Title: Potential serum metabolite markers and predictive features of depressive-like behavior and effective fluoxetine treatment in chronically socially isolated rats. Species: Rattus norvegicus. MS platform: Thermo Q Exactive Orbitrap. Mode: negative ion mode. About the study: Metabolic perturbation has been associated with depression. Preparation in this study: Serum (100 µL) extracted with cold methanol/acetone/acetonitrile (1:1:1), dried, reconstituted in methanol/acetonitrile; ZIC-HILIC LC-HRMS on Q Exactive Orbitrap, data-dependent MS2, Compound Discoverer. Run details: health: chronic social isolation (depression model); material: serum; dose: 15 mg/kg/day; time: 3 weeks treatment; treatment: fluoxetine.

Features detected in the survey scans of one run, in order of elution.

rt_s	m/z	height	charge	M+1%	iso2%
1590	160.843	1.8e6	-	-	-
1590	162.840	1.7e6	-	-	-
1593	87.009	8.9e5	-	-	-
1603	160.843	1.9e6	-	-	-
1603	162.840	1.8e6	-	-	-
1613	89.025	1.9e7	-	-	-
1627	89.025	1.9e7	1	3	-
1627	87.009	8.2e5	-	-	-
1627	61.988	5.3e5	-	-	-
1630	160.843	2.6e6	-	-	-
1630	162.840	2.4e6	1	2	31
1647	187.862	1.4e6	1	3	64
1647	91.004	1.3e6	-	-	-
1653	61.988	5.4e5	-	-	-
1663	90.028	5.5e5	-	-	-
1677	92.035	6.6e5	-	-	-
1680	61.988	5.3e5	-	-	-
1684	89.025	1.4e7	-	-	-
1697	89.025	1.5e7	-	-	-
1697	162.840	1.5e6	-	-	-
1724	162.840	9.7e5	-	-	-
1724	87.009	5.3e5	-	-	-
1728	89.025	1.2e7	-	-	-
1728	197.809	9.1e5	1	2	47
1728	195.812	7.3e5	1	2	-
1728	149.996	6.9e5	-	-	-
1728	61.988	6.3e5	-	-	-
1728	92.035	5.2e5	-	-	-
1734	89.025	9.4e6	-	-	-
1779	89.025	8.6e6	1	3	-
1779	61.988	8.7e5	-	-	-
1786	89.025	8.3e6	1	4	-
1790	146.967	6.5e5	-	-	-
1871	112.987	5.8e5	-	-	-
1874	89.025	5.6e6	-	-	-
1874	61.988	9.6e5	-	-	-
1882	89.025	5.8e6	-	-	-
1910	89.025	5.7e6	1	3	-
1924	89.025	5.7e6	1	3	-
1949	61.988	1.3e6	-	-	-
1963	61.988	1.3e6	-	-	-
